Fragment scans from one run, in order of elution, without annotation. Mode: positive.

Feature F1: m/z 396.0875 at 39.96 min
mz=62.982 I=20
mz=104.008 I=14
mz=104.993 I=38
mz=132.987 I=15
mz=144.039 I=11
mz=172.034 I=9
mz=216.024 I=40
mz=336.065 I=100
mz=396.086 I=52

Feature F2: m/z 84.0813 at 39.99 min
mz=55.055 I=2
mz=56.050 I=21
mz=67.055 I=2
mz=84.081 I=100

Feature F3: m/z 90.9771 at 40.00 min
mz=65.039 I=12
mz=71.069 I=6
mz=73.085 I=100

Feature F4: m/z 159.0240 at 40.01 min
mz=56.965 I=4
mz=58.961 I=16
mz=72.081 I=7
mz=76.933 I=52
mz=90.977 I=24
mz=94.944 I=12
mz=97.992 I=23
mz=116.002 I=16
mz=117.960 I=100
mz=117.998 I=5
mz=134.013 I=5
mz=135.970 I=12

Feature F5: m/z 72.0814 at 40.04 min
mz=53.039 I=1
mz=55.055 I=37
mz=56.050 I=2
mz=57.058 I=11
mz=70.066 I=2
mz=72.081 I=100

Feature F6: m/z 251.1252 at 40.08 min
mz=56.965 I=10
mz=57.071 I=6
mz=59.050 I=7
mz=64.978 I=5
mz=81.070 I=5
mz=93.070 I=7
mz=95.086 I=7
mz=107.085 I=5
mz=109.124 I=4
mz=113.964 I=6
mz=121.101 I=6
mz=162.969 I=4
mz=186.937 I=4
mz=187.027 I=8
mz=205.074 I=4
mz=209.951 I=7
mz=213.020 I=4
mz=224.257 I=4
mz=224.896 I=4
mz=251.123 I=100

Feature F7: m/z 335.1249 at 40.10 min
mz=71.066 I=9
mz=108.132 I=5
mz=216.922 I=6
mz=237.087 I=6
mz=266.894 I=5
mz=275.097 I=5
mz=335.122 I=100

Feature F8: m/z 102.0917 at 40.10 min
mz=56.965 I=100
mz=60.045 I=5
mz=60.081 I=4
mz=61.008 I=8
mz=70.013 I=39
mz=74.060 I=4
mz=74.097 I=4
mz=79.018 I=52
mz=88.024 I=9
mz=102.091 I=13

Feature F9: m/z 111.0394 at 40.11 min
mz=78.999 I=14
mz=88.005 I=100
mz=97.010 I=20

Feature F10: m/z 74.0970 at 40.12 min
mz=56.050 I=44
mz=57.034 I=20
mz=57.045 I=3
mz=74.097 I=100

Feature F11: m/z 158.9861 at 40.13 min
mz=58.961 I=13
mz=72.081 I=7
mz=76.933 I=55
mz=90.977 I=22
mz=94.944 I=14
mz=97.992 I=18
mz=116.002 I=13
mz=117.960 I=100
mz=117.997 I=4
mz=135.970 I=12
mz=136.008 I=5
mz=158.986 I=12

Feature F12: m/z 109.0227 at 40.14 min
mz=67.055 I=8
mz=74.998 I=7
mz=77.002 I=58
mz=81.070 I=5
mz=82.065 I=13
mz=86.007 I=100
mz=89.009 I=9
mz=92.050 I=5
mz=95.012 I=5
mz=98.014 I=11
mz=109.023 I=10

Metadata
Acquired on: Q Exactive Plus
Method: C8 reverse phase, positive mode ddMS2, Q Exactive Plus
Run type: blank
Title: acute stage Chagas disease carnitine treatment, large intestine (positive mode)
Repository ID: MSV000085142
